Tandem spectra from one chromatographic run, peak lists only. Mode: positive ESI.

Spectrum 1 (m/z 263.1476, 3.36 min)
data = [(132.077, 100), (133.080, 10), (136.042, 3), (146.118, 4), (170.020, 4), (171.027, 5), (187.986, 6), (200.977, 4), (203.051, 7), (204.051, 4), (227.071, 3), (228.063, 3), (245.074, 3), (246.110, 5), (257.159, 5)]

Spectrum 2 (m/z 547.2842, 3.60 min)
data = [(115.090, 8), (129.103, 8), (130.091, 5), (131.089, 6), (147.081, 6), (172.107, 13), (186.089, 6), (187.102, 5), (194.090, 8), (198.087, 9), (204.133, 11), (250.114, 7), (251.046, 6), (276.013, 5), (283.134, 7), (303.156, 5), (346.119, 9), (347.178, 5), (353.089, 5), (375.213, 7), (387.660, 5), (428.115, 6), (462.152, 5), (508.204, 6), (533.248, 8), (544.296, 7), (545.300, 6), (547.283, 100)]

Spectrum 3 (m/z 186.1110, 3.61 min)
data = [(114.089, 6), (116.066, 5), (119.009, 8), (120.078, 5), (126.091, 26), (127.028, 7), (127.089, 10), (136.058, 7), (141.101, 11), (147.119, 7), (150.085, 6), (163.056, 7), (166.057, 8), (168.102, 10), (186.114, 100)]

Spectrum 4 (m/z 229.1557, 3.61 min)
data = [(100.078, 6), (110.073, 13), (111.069, 9), (115.030, 7), (116.071, 13), (119.913, 6), (124.081, 10), (127.031, 16), (134.981, 7), (141.112, 6), (142.085, 17), (143.027, 11), (155.079, 19), (156.079, 8), (160.029, 6), (171.077, 11), (172.951, 7), (173.092, 12), (185.096, 8), (185.130, 7), (186.108, 41), (186.899, 7), (196.062, 16), (206.952, 7), (213.084, 18), (222.139, 7), (227.148, 7), (229.155, 100)]

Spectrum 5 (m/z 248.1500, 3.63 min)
data = [(46.054, 8), (110.071, 7), (115.052, 11), (124.037, 7), (130.050, 11), (134.065, 7), (135.069, 7), (136.059, 8), (144.094, 12), (147.075, 11), (148.062, 9), (157.058, 8), (169.034, 10), (173.089, 6), (175.117, 12), (186.108, 8), (189.078, 11), (196.101, 7), (200.143, 6), (201.093, 10), (201.994, 7), (203.053, 7), (218.114, 8), (228.776, 7), (229.128, 9), (229.974, 7), (232.091, 9), (248.150, 100)]

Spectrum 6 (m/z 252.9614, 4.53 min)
data = [(100.989, 7), (128.991, 5), (146.921, 6), (152.961, 6), (155.916, 6), (163.965, 9), (164.926, 10), (178.034, 6), (191.943, 5), (194.975, 6), (195.918, 9), (196.006, 10), (198.930, 19), (199.932, 5), (202.905, 6), (204.918, 6), (206.018, 6), (209.005, 5), (213.926, 5), (216.941, 35), (221.929, 5), (227.953, 12), (229.040, 7), (232.927, 8), (234.951, 100), (235.952, 7), (236.951, 6), (252.962, 13)]

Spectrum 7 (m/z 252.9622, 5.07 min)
data = [(132.010, 7), (134.979, 9), (136.974, 8), (153.966, 14), (157.971, 7), (162.974, 15), (166.022, 7), (171.980, 7), (180.056, 8), (180.986, 8), (181.962, 7), (187.966, 6), (191.947, 6), (192.977, 8), (197.007, 7), (198.934, 36), (199.927, 9), (201.009, 12), (205.032, 12), (205.986, 10), (206.997, 9), (210.977, 7), (211.008, 7), (216.941, 31), (228.995, 17), (234.953, 100), (235.953, 13), (252.961, 30)]

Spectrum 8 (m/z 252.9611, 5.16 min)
data = [(77.078, 8), (114.993, 9), (134.979, 27), (135.003, 8), (136.944, 7), (153.964, 12), (155.921, 7), (162.974, 37), (163.982, 10), (165.004, 9), (169.001, 7), (174.985, 8), (177.025, 12), (180.983, 18), (192.972, 9), (198.931, 56), (200.923, 13), (200.952, 7), (207.000, 12), (210.981, 9), (213.918, 7), (216.940, 48), (218.939, 12), (224.001, 10), (234.952, 100), (235.949, 21), (236.947, 7), (252.963, 35)]

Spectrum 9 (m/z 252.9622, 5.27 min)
data = [(116.974, 9), (134.978, 11), (140.985, 8), (141.013, 8), (147.962, 8), (152.985, 10), (155.915, 9), (157.974, 8), (162.973, 27), (179.007, 8), (180.984, 10), (186.934, 10), (192.971, 8), (195.908, 11), (198.934, 32), (199.990, 8), (200.951, 8), (206.997, 16), (209.944, 8), (210.981, 13), (216.944, 53), (218.938, 8), (225.010, 11), (234.953, 100), (235.954, 17), (236.950, 27), (243.017, 22), (252.964, 22)]

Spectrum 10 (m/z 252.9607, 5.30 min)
data = [(97.086, 8), (133.011, 8), (134.976, 15), (136.087, 8), (144.956, 8), (146.999, 8), (154.940, 8), (162.976, 21), (174.982, 15), (180.982, 12), (181.012, 9), (185.805, 8), (191.945, 10), (193.001, 12), (195.912, 9), (198.929, 18), (201.952, 8), (207.002, 32), (213.923, 8), (214.916, 12), (216.940, 35), (225.007, 19), (226.014, 8), (227.922, 8), (232.023, 8), (234.951, 100), (235.956, 11), (236.953, 22)]

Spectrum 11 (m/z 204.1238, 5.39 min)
data = [(87.033, 4), (110.975, 7), (113.014, 7), (120.950, 9), (128.986, 6), (129.107, 4), (133.989, 4), (134.972, 5), (138.959, 4), (142.987, 10), (144.101, 11), (145.051, 21), (145.103, 6), (146.056, 7), (152.962, 5), (154.067, 5), (155.919, 4), (162.975, 5), (166.956, 6), (167.979, 5), (170.118, 4), (172.973, 5), (173.964, 4), (174.982, 13), (179.014, 6), (182.019, 4), (184.970, 11), (204.124, 100)]

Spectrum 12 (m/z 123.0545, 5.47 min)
data = [(84.057, 8), (96.050, 8), (107.040, 7), (123.055, 100)]

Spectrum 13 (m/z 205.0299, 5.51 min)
data = [(94.996, 6), (98.999, 10), (105.008, 6), (106.987, 9), (112.980, 10), (113.022, 43), (114.997, 85), (119.018, 7), (122.992, 7), (123.026, 8), (131.969, 6), (133.007, 100), (135.026, 6), (138.985, 7), (142.030, 7), (144.099, 6), (146.994, 6), (151.018, 19), (161.002, 8), (169.006, 15), (170.962, 9), (174.990, 6), (177.035, 11), (179.014, 7), (186.980, 7), (187.020, 24), (195.039, 14), (205.028, 22)]

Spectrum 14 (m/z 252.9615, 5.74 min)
data = [(49.971, 6), (97.961, 6), (140.004, 6), (155.921, 6), (164.025, 6), (172.964, 6), (187.010, 9), (195.916, 12), (198.930, 23), (199.927, 8), (200.938, 14), (206.063, 6), (210.982, 7), (211.900, 6), (212.911, 6), (214.914, 9), (216.944, 34), (217.940, 6), (218.942, 13), (219.944, 6), (227.956, 10), (228.988, 8), (230.935, 8), (232.923, 10), (234.952, 100), (235.947, 13), (236.950, 13), (252.962, 26)]

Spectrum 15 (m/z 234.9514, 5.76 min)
data = [(100.990, 15), (110.011, 8), (125.932, 9), (152.956, 14), (161.959, 13), (162.955, 7), (164.117, 7), (165.956, 8), (168.918, 9), (170.963, 11), (172.011, 12), (174.965, 7), (177.913, 14), (179.968, 7), (180.923, 8), (185.924, 8), (186.941, 10), (198.931, 40), (199.927, 10), (200.950, 9), (208.921, 11), (208.976, 8), (209.920, 8), (216.939, 33), (217.945, 11), (219.022, 8), (230.931, 11), (234.950, 100)]

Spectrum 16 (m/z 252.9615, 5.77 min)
data = [(96.998, 8), (120.068, 8), (125.993, 9), (137.958, 13), (145.946, 13), (155.916, 8), (162.969, 11), (165.976, 8), (167.922, 8), (175.007, 8), (185.923, 8), (192.979, 8), (198.931, 48), (199.931, 12), (200.934, 10), (204.940, 8), (216.941, 63), (217.945, 13), (218.941, 17), (227.956, 20), (230.932, 13), (231.932, 10), (232.918, 11), (234.951, 100), (235.947, 10), (236.942, 17), (251.001, 8), (252.963, 32)]

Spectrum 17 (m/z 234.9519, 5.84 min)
data = [(129.103, 8), (132.905, 8), (133.975, 10), (148.945, 7), (160.918, 6), (161.957, 8), (169.927, 8), (170.965, 9), (176.944, 7), (177.928, 6), (179.976, 6), (180.924, 8), (182.971, 6), (191.946, 6), (197.959, 6), (198.930, 38), (199.930, 8), (202.954, 6), (203.908, 6), (203.946, 6), (213.933, 15), (214.924, 10), (216.941, 50), (217.935, 12), (218.939, 10), (230.932, 13), (232.934, 8), (234.952, 100)]

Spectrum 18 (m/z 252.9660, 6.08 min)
data = [(115.962, 5), (124.978, 5), (140.987, 8), (145.955, 5), (157.016, 5), (163.962, 9), (167.996, 7), (169.033, 9), (172.970, 5), (176.999, 7), (180.928, 7), (184.966, 6), (193.963, 5), (198.930, 28), (199.937, 10), (200.951, 6), (213.924, 9), (214.920, 6), (216.942, 44), (217.941, 9), (218.938, 11), (221.923, 5), (222.952, 5), (224.995, 5), (234.951, 100), (235.949, 8), (236.941, 7), (252.964, 36)]

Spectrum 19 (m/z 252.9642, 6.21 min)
data = [(133.996, 7), (135.996, 7), (150.910, 6), (151.994, 7), (158.924, 9), (161.929, 7), (164.963, 7), (165.053, 6), (168.929, 7), (177.906, 8), (198.930, 50), (199.930, 11), (210.944, 6), (212.924, 8), (213.925, 7), (216.943, 63), (217.947, 9), (219.943, 11), (220.914, 6), (225.115, 6), (230.937, 15), (231.933, 11), (232.926, 8), (234.950, 100), (235.952, 13), (236.951, 17), (239.932, 9), (248.938, 10)]

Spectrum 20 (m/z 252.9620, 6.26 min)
data = [(120.953, 5), (125.988, 7), (138.964, 12), (150.910, 10), (163.972, 7), (168.935, 6), (172.966, 9), (174.035, 8), (180.918, 5), (182.938, 6), (198.928, 33), (200.941, 11), (208.924, 5), (212.921, 5), (213.925, 17), (214.920, 8), (216.941, 57), (217.944, 9), (218.940, 5), (221.920, 12), (222.917, 6), (228.919, 7), (230.927, 14), (234.951, 100), (235.951, 10), (236.941, 8), (248.936, 6), (249.935, 6)]

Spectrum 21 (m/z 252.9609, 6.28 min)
data = [(140.917, 10), (145.947, 7), (156.970, 5), (158.930, 8), (163.964, 7), (164.928, 4), (174.990, 5), (194.903, 5), (195.909, 8), (198.929, 43), (199.926, 8), (200.933, 9), (208.928, 7), (212.919, 6), (213.924, 6), (216.940, 52), (217.940, 10), (221.929, 10), (227.947, 5), (230.927, 6), (231.929, 6), (234.952, 100), (235.948, 11), (236.949, 11), (237.952, 6), (239.936, 12), (248.936, 8), (252.960, 19)]

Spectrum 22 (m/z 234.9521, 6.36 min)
data = [(114.986, 9), (122.072, 9), (140.915, 20), (151.922, 14), (156.940, 8), (158.925, 8), (159.027, 14), (164.919, 13), (169.934, 11), (173.087, 8), (173.924, 9), (185.927, 11), (191.944, 14), (194.912, 8), (194.950, 20), (198.076, 13), (198.929, 91), (200.927, 12), (200.948, 9), (203.915, 8), (206.898, 9), (207.007, 9), (208.940, 11), (213.926, 14), (214.955, 11), (216.942, 58), (232.942, 9), (234.951, 100)]

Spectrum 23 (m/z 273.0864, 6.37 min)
data = [(107.062, 7), (111.040, 8), (112.993, 8), (137.045, 100), (138.048, 18), (140.916, 7), (176.937, 6), (198.929, 39), (200.950, 7), (206.885, 6), (212.923, 14), (213.920, 6), (214.913, 7), (216.944, 33), (221.941, 8), (227.964, 7), (231.992, 8), (233.920, 6), (234.951, 56), (235.958, 7), (239.936, 7), (243.918, 8), (248.936, 11), (251.910, 9), (252.960, 18), (253.030, 7), (260.915, 18), (268.951, 6)]

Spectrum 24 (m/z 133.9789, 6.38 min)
data = [(88.952, 20), (92.024, 8), (94.038, 13), (97.958, 19), (106.965, 18), (110.036, 87), (115.967, 21), (116.932, 24), (119.035, 100), (120.020, 7), (120.965, 12), (121.090, 10), (124.977, 9), (133.983, 46)]

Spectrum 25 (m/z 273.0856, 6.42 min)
data = [(109.997, 5), (119.036, 4), (137.046, 100), (138.050, 14), (140.925, 4), (158.926, 4), (163.029, 5), (174.986, 5), (190.011, 4), (193.003, 4), (194.950, 5), (198.930, 15), (202.947, 5), (211.020, 4), (214.917, 3), (216.942, 12), (221.923, 6), (228.968, 5), (229.157, 5), (230.932, 9), (234.952, 34), (240.948, 5), (248.939, 3), (252.961, 7), (253.002, 3), (257.965, 14), (260.912, 6)]

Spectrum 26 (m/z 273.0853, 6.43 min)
data = [(54.051, 4), (110.041, 3), (137.046, 100), (138.047, 12), (155.916, 5), (173.929, 4), (181.944, 4), (189.969, 4), (192.962, 5), (194.925, 4), (198.932, 20), (212.944, 4), (213.880, 4), (214.924, 6), (216.946, 11), (219.030, 4), (230.930, 7), (230.971, 4), (234.953, 29), (242.902, 5), (243.909, 6), (251.897, 4), (252.960, 15), (253.013, 4), (257.956, 5), (261.908, 4), (267.931, 4), (269.915, 3)]

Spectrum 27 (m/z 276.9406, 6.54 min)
data = [(110.124, 9), (134.940, 11), (152.951, 17), (154.957, 8), (177.115, 8), (180.948, 37), (183.911, 7), (188.976, 8), (198.928, 66), (198.956, 15), (212.928, 14), (213.920, 11), (214.911, 7), (216.939, 58), (217.935, 13), (218.935, 9), (228.120, 11), (232.924, 7), (234.951, 100), (235.949, 13), (236.953, 17), (241.951, 7), (252.959, 23), (254.956, 7), (256.940, 10), (257.969, 26), (270.976, 12), (274.941, 13)]

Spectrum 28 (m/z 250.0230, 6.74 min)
data = [(137.991, 7), (139.999, 9), (145.949, 8), (146.024, 7), (161.955, 8), (163.961, 6), (164.979, 8), (172.037, 7), (172.945, 6), (174.904, 7), (191.948, 5), (192.901, 8), (192.937, 7), (194.914, 5), (198.930, 33), (199.923, 12), (200.950, 13), (203.044, 15), (212.927, 10), (214.917, 15), (214.946, 8), (216.939, 51), (218.956, 10), (221.929, 8), (226.949, 6), (230.934, 12), (232.922, 5), (234.950, 100)]

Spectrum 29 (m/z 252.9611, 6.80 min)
data = [(48.944, 7), (123.155, 7), (145.947, 7), (146.955, 6), (158.927, 9), (163.966, 6), (164.826, 7), (164.984, 7), (169.931, 6), (180.923, 7), (186.007, 7), (194.013, 6), (194.915, 7), (195.910, 10), (198.930, 37), (199.925, 9), (202.951, 8), (206.949, 6), (213.921, 17), (216.941, 41), (227.961, 6), (232.014, 8), (234.952, 100), (235.953, 19), (236.958, 15), (239.929, 7), (243.922, 6), (252.960, 24)]

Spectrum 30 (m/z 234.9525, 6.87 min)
data = [(102.057, 8), (134.945, 10), (140.982, 12), (152.074, 11), (158.928, 10), (161.962, 8), (167.917, 16), (168.924, 9), (174.949, 11), (175.942, 15), (176.898, 8), (178.919, 8), (182.937, 10), (184.915, 9), (191.935, 8), (193.945, 8), (194.915, 11), (198.933, 49), (199.929, 15), (200.954, 13), (208.923, 8), (213.926, 13), (216.940, 31), (222.937, 12), (230.927, 10), (231.950, 11), (232.965, 10), (234.952, 100)]

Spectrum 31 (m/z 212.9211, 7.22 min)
data = [(88.956, 8), (97.958, 21), (106.963, 13), (107.961, 9), (115.970, 26), (124.974, 34), (125.988, 18), (127.944, 8), (128.987, 13), (133.979, 100), (134.938, 12), (134.978, 14), (135.977, 9), (142.985, 21), (143.987, 10), (152.033, 8), (154.954, 8), (156.975, 12), (161.009, 8), (163.962, 20), (165.963, 9), (170.004, 7), (172.965, 21), (174.957, 9), (182.970, 8), (191.941, 9), (194.912, 8), (212.922, 10)]

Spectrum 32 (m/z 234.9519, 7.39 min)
data = [(47.928, 9), (85.960, 9), (98.028, 8), (136.936, 7), (138.962, 11), (151.918, 10), (157.946, 7), (158.928, 15), (167.916, 8), (168.922, 18), (170.963, 8), (177.891, 8), (178.917, 11), (180.919, 13), (183.142, 9), (183.950, 13), (187.021, 8), (187.103, 10), (194.943, 12), (198.928, 45), (199.925, 16), (208.929, 18), (213.919, 10), (216.938, 35), (217.943, 13), (218.947, 10), (232.931, 20), (234.951, 100)]

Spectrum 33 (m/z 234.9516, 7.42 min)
data = [(120.955, 6), (127.086, 11), (135.029, 8), (152.069, 9), (158.924, 16), (167.914, 8), (169.099, 8), (169.933, 7), (170.943, 6), (172.039, 6), (173.926, 7), (178.921, 6), (180.918, 12), (183.910, 8), (184.964, 8), (186.923, 6), (187.109, 6), (194.905, 9), (198.930, 46), (201.922, 7), (206.937, 9), (214.919, 6), (214.943, 7), (216.941, 38), (217.940, 8), (218.941, 8), (232.960, 9), (234.950, 100)]

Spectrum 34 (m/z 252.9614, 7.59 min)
data = [(107.862, 6), (128.942, 6), (145.954, 6), (154.953, 8), (154.972, 6), (157.968, 7), (183.930, 9), (190.922, 6), (194.908, 6), (195.910, 6), (198.930, 30), (199.933, 6), (200.934, 9), (213.924, 8), (214.920, 6), (216.941, 53), (217.937, 6), (218.946, 10), (221.921, 7), (230.932, 8), (231.934, 10), (234.954, 100), (235.925, 5), (235.952, 7), (236.954, 7), (236.997, 5), (238.928, 5), (252.959, 17)]

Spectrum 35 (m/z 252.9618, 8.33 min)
data = [(133.907, 7), (133.978, 5), (156.010, 5), (158.927, 11), (163.967, 6), (172.966, 10), (177.897, 7), (184.890, 5), (185.859, 5), (190.932, 5), (198.930, 31), (205.921, 5), (208.939, 5), (213.924, 10), (214.921, 5), (216.942, 20), (217.938, 13), (218.940, 10), (221.934, 5), (223.941, 5), (232.928, 11), (234.952, 100), (235.952, 9), (236.951, 10), (239.928, 9), (240.933, 6), (248.937, 5), (252.960, 28)]

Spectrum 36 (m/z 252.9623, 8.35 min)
data = [(133.914, 8), (152.949, 6), (156.982, 9), (158.928, 9), (163.964, 12), (169.931, 6), (172.969, 14), (179.929, 6), (183.912, 5), (186.928, 6), (194.911, 7), (198.930, 48), (199.927, 7), (200.935, 7), (208.925, 6), (212.920, 7), (213.927, 15), (214.921, 6), (216.940, 57), (217.939, 11), (218.942, 10), (230.923, 7), (232.928, 8), (234.951, 100), (235.947, 12), (236.949, 20), (239.938, 8), (242.953, 7)]

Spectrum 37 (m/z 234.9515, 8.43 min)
data = [(114.975, 6), (116.940, 6), (138.958, 7), (140.918, 12), (146.059, 8), (158.926, 12), (165.940, 10), (167.918, 7), (168.923, 9), (168.975, 7), (174.947, 6), (180.920, 11), (190.926, 7), (191.943, 10), (193.007, 10), (193.944, 10), (198.934, 48), (199.925, 11), (200.941, 10), (204.931, 9), (208.926, 11), (209.927, 8), (212.919, 13), (213.926, 10), (216.940, 56), (217.939, 8), (221.026, 6), (234.952, 100)]

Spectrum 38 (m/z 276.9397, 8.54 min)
data = [(134.940, 10), (156.977, 10), (180.946, 28), (190.978, 7), (191.933, 7), (195.911, 11), (198.930, 28), (198.960, 19), (212.919, 16), (213.925, 9), (216.939, 27), (217.947, 17), (230.928, 10), (234.954, 100), (235.953, 11), (236.000, 12), (236.948, 12), (239.932, 9), (243.913, 8), (248.939, 11), (251.924, 7), (252.959, 20), (253.962, 8), (256.060, 8), (257.245, 7), (257.967, 11), (266.964, 7), (268.889, 7)]

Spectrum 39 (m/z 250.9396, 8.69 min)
data = [(116.932, 5), (138.966, 5), (156.975, 12), (163.960, 5), (164.961, 5), (170.007, 6), (173.998, 6), (177.936, 5), (179.928, 5), (182.881, 5), (185.903, 5), (198.932, 22), (203.928, 6), (211.912, 5), (214.916, 13), (216.941, 38), (217.929, 6), (217.951, 8), (221.929, 5), (230.935, 5), (231.027, 5), (232.928, 5), (232.971, 6), (233.925, 6), (234.952, 100), (235.943, 7), (239.940, 8), (241.944, 5)]

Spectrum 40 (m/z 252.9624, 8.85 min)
data = [(154.958, 5), (158.924, 6), (163.965, 5), (164.971, 5), (168.024, 5), (172.969, 8), (195.919, 10), (196.941, 6), (198.932, 37), (199.928, 8), (200.956, 5), (211.901, 5), (213.926, 14), (214.926, 14), (216.939, 53), (218.939, 9), (221.932, 5), (223.942, 5), (229.914, 6), (230.931, 8), (232.929, 7), (234.953, 100), (235.955, 16), (236.951, 20), (238.079, 5), (239.928, 8), (245.013, 5), (252.959, 27)]

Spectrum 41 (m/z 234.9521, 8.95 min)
data = [(112.039, 8), (112.919, 8), (125.973, 7), (136.937, 7), (140.915, 10), (142.018, 7), (155.919, 7), (158.927, 12), (158.955, 7), (159.946, 7), (160.912, 10), (180.923, 9), (183.958, 7), (187.952, 7), (193.006, 6), (193.941, 7), (194.905, 10), (198.931, 60), (199.930, 9), (200.949, 11), (203.908, 7), (204.926, 7), (213.926, 9), (214.917, 16), (216.941, 52), (222.121, 7), (232.286, 7), (234.952, 100)]

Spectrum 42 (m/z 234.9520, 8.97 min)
data = [(136.905, 8), (149.904, 10), (157.934, 8), (161.958, 8), (167.922, 9), (174.985, 10), (176.940, 12), (181.911, 9), (182.935, 17), (182.978, 8), (183.940, 9), (186.933, 9), (187.955, 14), (191.940, 12), (195.924, 20), (198.930, 46), (199.929, 12), (200.927, 9), (200.950, 13), (207.934, 10), (212.944, 8), (214.926, 11), (216.942, 52), (217.940, 18), (230.930, 14), (232.929, 14), (232.955, 8), (234.951, 100)]

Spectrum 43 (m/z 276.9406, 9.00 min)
data = [(134.944, 17), (152.954, 14), (162.935, 11), (168.945, 8), (176.935, 8), (180.950, 20), (198.933, 44), (198.958, 25), (199.931, 7), (209.931, 7), (212.926, 9), (213.928, 13), (216.942, 72), (217.942, 10), (224.909, 7), (229.925, 7), (230.936, 19), (234.952, 100), (235.948, 18), (236.947, 25), (239.055, 8), (241.916, 7), (242.924, 11), (244.955, 7), (248.944, 12), (252.963, 20), (257.971, 9), (266.909, 9)]

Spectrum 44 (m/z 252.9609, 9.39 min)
data = [(96.988, 4), (136.952, 8), (154.955, 6), (158.927, 10), (163.967, 7), (172.965, 5), (174.987, 4), (180.923, 4), (185.928, 6), (191.937, 6), (194.906, 6), (198.927, 55), (199.926, 8), (200.941, 7), (208.924, 7), (212.925, 6), (213.919, 4), (216.941, 68), (217.940, 10), (218.928, 7), (218.947, 11), (230.929, 8), (231.933, 5), (234.952, 100), (235.954, 11), (236.947, 12), (250.929, 4), (252.961, 20)]

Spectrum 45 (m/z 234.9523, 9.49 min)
data = [(124.978, 9), (130.937, 9), (132.906, 11), (137.068, 9), (140.920, 18), (155.917, 10), (158.930, 12), (164.921, 9), (165.959, 9), (168.933, 15), (177.094, 9), (180.919, 21), (181.130, 8), (183.935, 9), (195.910, 13), (196.949, 12), (198.929, 55), (200.929, 14), (200.951, 16), (202.956, 9), (204.921, 8), (208.939, 11), (209.945, 14), (216.941, 44), (217.939, 20), (221.937, 9), (223.938, 9), (234.953, 100)]

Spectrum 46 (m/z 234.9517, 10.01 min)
data = [(110.069, 8), (148.929, 8), (158.929, 12), (161.911, 10), (168.922, 10), (171.011, 9), (178.933, 8), (180.914, 17), (182.911, 8), (182.939, 11), (188.918, 8), (193.945, 8), (194.910, 10), (195.917, 8), (196.941, 13), (198.930, 71), (199.929, 10), (200.948, 25), (201.921, 11), (212.911, 8), (213.922, 9), (214.930, 9), (214.950, 10), (215.951, 9), (216.942, 66), (217.939, 11), (223.936, 13), (234.952, 100)]

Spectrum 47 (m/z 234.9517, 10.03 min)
data = [(98.974, 8), (128.059, 7), (140.918, 6), (143.948, 6), (151.820, 7), (155.927, 6), (157.946, 7), (158.928, 9), (164.923, 6), (166.965, 8), (168.922, 12), (179.962, 8), (180.919, 13), (187.946, 6), (193.943, 7), (194.908, 7), (198.928, 62), (199.920, 10), (205.909, 8), (208.929, 12), (209.945, 7), (213.927, 8), (214.908, 6), (216.943, 48), (217.944, 10), (230.943, 8), (232.961, 13), (234.952, 100)]

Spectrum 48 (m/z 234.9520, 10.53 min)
data = [(112.022, 7), (128.068, 8), (133.973, 8), (140.918, 12), (146.065, 8), (158.930, 12), (164.917, 8), (166.899, 8), (168.920, 8), (173.954, 7), (180.921, 27), (191.939, 19), (192.998, 10), (193.951, 8), (194.950, 10), (195.911, 8), (198.930, 61), (199.929, 11), (200.927, 8), (202.981, 7), (203.919, 7), (208.927, 9), (213.923, 7), (216.941, 83), (221.932, 7), (230.926, 13), (232.919, 8), (234.951, 100)]

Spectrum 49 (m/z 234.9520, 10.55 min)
data = [(118.059, 7), (128.048, 8), (133.918, 7), (133.980, 6), (140.921, 5), (146.058, 8), (157.934, 5), (158.923, 10), (165.930, 5), (168.928, 8), (169.932, 6), (174.982, 9), (176.932, 11), (178.918, 7), (180.921, 7), (180.996, 5), (191.941, 7), (195.915, 6), (198.932, 47), (199.937, 7), (200.948, 10), (209.951, 9), (211.953, 5), (216.939, 39), (217.933, 8), (222.941, 10), (226.104, 5), (234.950, 100)]

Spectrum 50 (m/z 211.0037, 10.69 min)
data = [(88.952, 10), (89.952, 7), (97.959, 7), (99.890, 9), (106.965, 18), (115.968, 35), (124.976, 15), (125.982, 10), (128.992, 8), (133.981, 100), (134.943, 11), (134.978, 7), (137.949, 6), (142.984, 36), (145.959, 7), (152.952, 6), (154.960, 16), (156.962, 11), (163.961, 15), (169.994, 7), (172.968, 22), (173.945, 6), (175.959, 9), (178.916, 8), (181.979, 8), (185.961, 8), (194.914, 12), (206.972, 7)]

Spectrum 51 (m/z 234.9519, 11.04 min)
data = [(138.056, 6), (155.917, 6), (158.932, 12), (158.966, 6), (176.950, 6), (180.918, 14), (183.002, 6), (183.947, 6), (185.138, 7), (185.927, 10), (186.937, 9), (191.940, 13), (194.896, 6), (194.945, 7), (195.954, 6), (196.917, 8), (198.931, 54), (200.932, 6), (203.931, 8), (208.939, 9), (214.916, 7), (216.938, 55), (221.919, 6), (230.896, 6), (230.939, 6), (232.879, 7), (233.025, 7), (234.951, 100)]

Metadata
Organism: Homo sapiens
Mass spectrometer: maXis
Study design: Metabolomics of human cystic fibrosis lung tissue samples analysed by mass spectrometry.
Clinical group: cystic fibrosis
Material: lung tissue
Method: maXis instrument
Title: CysticFibrosis LungTissue
